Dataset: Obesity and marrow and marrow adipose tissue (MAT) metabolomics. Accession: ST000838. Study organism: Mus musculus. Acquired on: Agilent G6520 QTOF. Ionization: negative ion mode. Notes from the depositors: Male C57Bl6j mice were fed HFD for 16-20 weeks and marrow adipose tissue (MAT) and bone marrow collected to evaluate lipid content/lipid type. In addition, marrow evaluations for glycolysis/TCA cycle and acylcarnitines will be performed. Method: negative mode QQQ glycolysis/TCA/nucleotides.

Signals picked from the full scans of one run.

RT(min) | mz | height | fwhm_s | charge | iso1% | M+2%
19.27 | 683.3 | 3.3e2 | 4 | - | - | -
19.27 | 476.3 | 3.2e2 | 6 | - | - | -
19.29 | 398.9 | 7.2e2 | 54 | - | - | -
19.29 | 156.9 | 4.7e2 | 29 | - | - | -
19.29 | 697.3 | 3.1e2 | 9 | - | - | -
19.29 | 357.0 | 2.6e2 | 12 | - | - | -
19.31 | 259.0 | 4.8e2 | 16 | - | - | -
19.32 | 518.2 | 3.5e2 | 14 | - | - | -
19.32 | 255.8 | 2.4e2 | 8 | - | - | -
19.34 | 133.0 | 3.7e2 | 15 | - | - | -
19.34 | 169.0 | 3.3e2 | 6 | - | - | -
19.34 | 560.9 | 2.8e2 | 7 | - | - | -
19.36 | 274.9 | 3.6e2 | 61 | - | - | -
19.36 | 558.3 | 3.6e2 | 16 | - | - | -
19.39 | 544.0 | 6.4e2 | 10 | - | - | -
19.39 | 195.9 | 5.8e2 | 13 | - | - | -
19.39 | 291.1 | 4.3e2 | 7 | - | - | -
19.39 | 498.0 | 4.2e2 | 6 | - | - | -
19.41 | 116.9 | 5.1e2 | 14 | - | - | -
19.41 | 436.0 | 5.1e2 | 7 | - | - | -
19.41 | 482.0 | 4.2e2 | 7 | - | - | -
19.41 | 401.2 | 3.8e2 | 18 | - | - | -
19.42 | 518.0 | 9.3e2 | 8 | - | - | -
19.42 | 466.0 | 9.2e2 | 8 | - | - | -
19.42 | 354.9 | 3.4e2 | 22 | - | - | -
19.42 | 241.2 | 2.9e2 | 7 | - | - | -
19.42 | 604.0 | 2.8e2 | 6 | - | - | -
19.44 | 253.1 | 4.5e2 | 8 | - | - | -
19.46 | 289.1 | 4.1e2 | 14 | - | - | -
19.46 | 636.4 | 3.6e2 | 8 | - | - | -
19.46 | 358.2 | 3.1e2 | 14 | - | - | -
19.47 | 350.9 | 4.5e2 | 56 | - | - | -
19.49 | 257.9 | 8.6e2 | 14 | - | - | -
19.49 | 580.1 | 2.9e2 | 6 | - | - | -
19.51 | 187.1 | 2.8e2 | 7 | - | - | -
19.52 | 199.8 | 9.7e2 | 50 | - | - | -
19.52 | 511.3 | 3.9e2 | 8 | - | - | -
19.52 | 681.3 | 3.5e2 | 16 | - | - | -
19.54 | 669.1 | 6.2e2 | 8 | - | - | -
19.54 | 136.9 | 4.8e2 | 57 | - | - | -
19.54 | 261.1 | 3.7e2 | 5 | - | - | -
19.54 | 291.1 | 3.4e2 | 21 | - | - | -
19.54 | 475.8 | 3.0e2 | 7 | - | - | -
19.56 | 209.9 | 8.9e2 | 15 | - | - | -
19.56 | 445.2 | 5.5e2 | 64 | - | - | -
19.56 | 169.0 | 4.5e2 | 33 | - | - | -
19.56 | 528.3 | 3.5e2 | 57 | - | - | -
19.56 | 476.3 | 3.3e2 | 11 | - | - | -
19.56 | 131.0 | 2.9e2 | 12 | - | - | -
19.57 | 505.3 | 9.7e2 | 33 | - | - | -
19.57 | 380.9 | 2.9e2 | 9 | - | - | -
19.59 | 249.1 | 8.2e2 | 16 | - | - | -
19.59 | 347.1 | 5.9e2 | 14 | - | - | -
19.59 | 341.0 | 3.9e2 | 17 | - | - | -
19.61 | 260.9 | 7.1e2 | 65 | - | - | -
19.61 | 435.3 | 4.2e2 | 51 | - | - | -
19.61 | 329.1 | 3.7e2 | 4 | - | - | -
19.64 | 176.0 | 5.3e2 | 69 | - | - | -
19.64 | 311.1 | 3.3e2 | 8 | - | - | -
19.66 | 257.9 | 8.3e2 | 8 | - | - | -
19.66 | 546.3 | 5.5e2 | 71 | - | - | -
19.67 | 664.3 | 3.6e2 | 8 | - | - | -
19.69 | 368.9 | 4.5e2 | 27 | - | - | -
19.69 | 421.2 | 4.4e2 | 36 | - | - | -
19.69 | 332.0 | 3.6e2 | 8 | - | - | -
19.69 | 416.3 | 3.3e2 | 17 | - | - | -
19.69 | 518.8 | 3.0e2 | 8 | - | - | -
19.69 | 543.3 | 2.9e2 | 10 | - | - | -
19.71 | 133.0 | 6.5e2 | 11 | - | - | -
19.71 | 332.9 | 6.2e2 | 38 | - | - | -
19.71 | 447.3 | 6.0e2 | 9 | - | - | -
19.72 | 419.2 | 7.2e2 | 20 | - | - | -
19.72 | 532.3 | 6.6e2 | 48 | - | - | -
19.72 | 116.1 | 5.2e2 | 13 | - | - | -
19.72 | 326.0 | 4.4e2 | 29 | - | - | -
19.72 | 329.1 | 4.0e2 | 11 | - | - | -
19.72 | 697.3 | 3.1e2 | 20 | - | - | -
19.72 | 476.8 | 2.7e2 | 8 | - | - | -
19.74 | 350.9 | 4.1e2 | 33 | - | - | -
19.74 | 511.3 | 3.4e2 | 7 | - | - | -
19.76 | 233.1 | 6.7e2 | 48 | - | - | -
19.76 | 408.3 | 4.4e2 | 19 | - | - | -
19.77 | 177.0 | 3.6e2 | 9 | - | - | -
19.77 | 535.8 | 3.4e2 | 15 | - | - | -
19.79 | 388.1 | 4.3e2 | 12 | - | - | -
19.79 | 275.0 | 2.8e2 | 12 | - | - | -
19.81 | 346.1 | 3.6e2 | 8 | - | - | -
19.82 | 490.3 | 9.7e2 | 65 | - | - | -
19.82 | 257.9 | 9.3e2 | 14 | - | - | -
19.82 | 291.1 | 4.5e2 | 12 | - | - | -
19.82 | 357.0 | 2.9e2 | 6 | - | - | -
19.84 | 367.9 | 5.4e2 | 34 | - | - | -
19.84 | 329.1 | 4.1e2 | 17 | - | - | -
19.84 | 353.9 | 3.6e2 | 19 | - | - | -
19.85 | 59.0 | 7.6e2 | 18 | - | - | -
19.85 | 214.9 | 5.1e2 | 39 | - | - | -
19.87 | 279.2 | 6.6e2 | 27 | - | - | -
19.87 | 136.9 | 6.2e2 | 52 | - | - | -
19.87 | 671.3 | 5.1e2 | 50 | - | - | -
19.87 | 347.9 | 2.9e2 | 8 | - | - | -
19.89 | 418.2 | 7.1e2 | 12 | - | - | -
19.89 | 156.9 | 4.4e2 | 69 | - | - | -
19.89 | 471.3 | 4.4e2 | 8 | - | - | -
19.89 | 401.2 | 3.5e2 | 23 | - | - | -
19.89 | 420.2 | 3.2e2 | 7 | - | - | -
19.90 | 249.1 | 7.6e2 | 77 | - | - | -
19.90 | 253.0 | 6.1e2 | 35 | - | - | -
19.90 | 235.9 | 5.0e2 | 123 | - | - | -
19.90 | 460.2 | 4.8e2 | 58 | - | - | -
19.90 | 251.0 | 4.5e2 | 6 | - | - | -
19.90 | 506.3 | 4.3e2 | 88 | - | - | -
19.90 | 248.0 | 4.0e2 | 17 | - | - | -
19.90 | 514.3 | 3.8e2 | 25 | - | - | -
19.90 | 435.3 | 3.8e2 | 9 | - | - | -
19.90 | 212.9 | 3.3e2 | 9 | - | - | -
19.90 | 476.3 | 3.2e2 | 5 | - | - | -
19.90 | 465.3 | 2.5e2 | 5 | - | - | -
19.92 | 345.1 | 6.9e2 | 30 | - | - | -
19.92 | 430.8 | 6.1e2 | 27 | - | - | -
19.92 | 306.1 | 3.6e2 | 21 | - | - | -
19.92 | 347.1 | 3.3e2 | 12 | - | - | -
19.94 | 531.3 | 6.0e2 | 135 | - | - | -
19.94 | 727.4 | 4.8e2 | 17 | - | - | -
19.94 | 117.0 | 3.1e2 | 11 | - | - | -
19.95 | 474.3 | 5.5e2 | 192 | - | - | -
19.95 | 368.9 | 3.5e2 | 8 | - | - | -
19.95 | 424.9 | 3.3e2 | 12 | - | - | -
19.95 | 541.3 | 3.0e2 | 8 | - | - | -
19.99 | 332.1 | 3.7e2 | 5 | - | - | -
20.00 | 354.9 | 3.8e2 | 10 | - | - | -
20.00 | 543.3 | 3.3e2 | 14 | - | - | -
20.02 | 257.9 | 7.4e2 | 15 | - | - | -
20.04 | 253.2 | 3.1e2 | 5 | - | - | -
20.05 | 465.0 | 5.2e2 | 8 | - | - | -
20.05 | 500.3 | 2.6e2 | 11 | - | - | -
20.05 | 332.1 | 2.4e2 | 5 | - | - | -
20.07 | 395.0 | 1.0e3 | 5 | - | - | -
20.07 | 360.0 | 5.1e2 | 5 | - | - | -
20.07 | 177.0 | 5.0e2 | 12 | - | - | -
20.07 | 454.9 | 4.9e2 | 4 | - | - | -
20.07 | 353.0 | 4.4e2 | 8 | - | - | -
20.09 | 291.1 | 9.0e2 | 8 | - | - | -
20.09 | 313.0 | 8.9e2 | 10 | - | - | -
20.09 | 375.0 | 7.0e2 | 7 | - | - | -
20.09 | 354.9 | 6.4e2 | 9 | - | - | -
20.09 | 456.9 | 6.2e2 | 10 | - | - | -
20.09 | 439.0 | 6.1e2 | 9 | - | - | -
20.09 | 261.1 | 3.9e2 | 13 | - | - | -
20.09 | 516.9 | 3.9e2 | 5 | - | - | -
20.09 | 378.0 | 3.8e2 | 7 | - | - | -
20.10 | 257.0 | 5.8e2 | 8 | - | - | -
20.10 | 435.3 | 3.4e2 | 10 | - | - | -
20.10 | 545.3 | 3.0e2 | 11 | - | - | -
20.10 | 241.0 | 2.8e2 | 5 | - | - | -
20.12 | 199.0 | 4.8e2 | 17 | - | - | -
20.12 | 289.1 | 4.6e2 | 13 | - | - | -
20.12 | 636.4 | 3.5e2 | 8 | - | - | -
20.12 | 421.2 | 2.7e2 | 7 | - | - | -
20.14 | 277.1 | 8.1e2 | 6 | - | - | -
20.14 | 259.0 | 3.8e2 | 7 | - | - | -
20.15 | 237.0 | 6.3e2 | 8 | - | - | -
20.15 | 339.0 | 5.6e2 | 9 | - | - | -
20.15 | 444.9 | 4.9e2 | 7 | - | - | -
20.15 | 136.9 | 4.4e2 | 12 | - | - | -
20.15 | 332.1 | 3.7e2 | 5 | - | - | -
20.15 | 211.9 | 3.6e2 | 11 | - | - | -
20.17 | 214.9 | 4.8e2 | 11 | - | - | -
20.17 | 155.9 | 4.8e2 | 78 | - | - | -
20.17 | 227.2 | 4.2e2 | 7 | - | - | -
20.17 | 274.1 | 3.4e2 | 6 | - | - | -
20.17 | 511.3 | 3.2e2 | 4 | - | - | -
20.17 | 581.3 | 3.0e2 | 8 | - | - | -
20.17 | 476.3 | 2.9e2 | 7 | - | - | -
20.19 | 327.0 | 5.3e2 | 14 | - | - | -
20.19 | 401.2 | 4.1e2 | 6 | - | - | -
20.19 | 345.1 | 3.3e2 | 6 | - | - | -
20.20 | 333.0 | 5.0e2 | 18 | - | - | -
20.20 | 375.2 | 3.3e2 | 10 | - | - | -
20.20 | 287.1 | 2.5e2 | 7 | - | - | -
20.22 | 251.0 | 2.7e2 | 9 | - | - | -
20.25 | 117.0 | 8.0e2 | 13 | - | - | -
20.25 | 155.0 | 5.8e2 | 9 | - | - | -
20.25 | 681.3 | 2.9e2 | 8 | - | - | -
20.29 | 373.0 | 7.9e2 | 6 | - | - | -
20.29 | 440.9 | 3.8e2 | 14 | - | - | -
20.32 | 229.0 | 5.3e2 | 33 | - | - | -
20.32 | 519.3 | 4.2e2 | 20 | - | - | -
20.32 | 390.3 | 3.5e2 | 10 | - | - | -
20.34 | 822.0 | 5.8e2 | 12 | - | - | -
20.34 | 348.5 | 4.5e2 | 7 | - | - | -
20.35 | 698.0 | 9.0e2 | 10 | - | - | -
20.35 | 706.0 | 6.8e2 | 9 | - | - | -
20.35 | 658.0 | 6.5e2 | 8 | - | - | -
20.35 | 426.0 | 4.7e2 | 7 | - | - | -
20.35 | 664.0 | 4.4e2 | 8 | - | - | -
20.37 | 680.0 | 9.9e2 | 9 | 1 | 29 | -
20.37 | 820.0 | 9.3e2 | 7 | 1 | 32 | -
20.37 | 692.0 | 7.0e2 | 6 | - | - | -
20.37 | 450.0 | 5.8e2 | 7 | - | - | -
20.37 | 842.0 | 5.2e2 | 8 | - | - | -
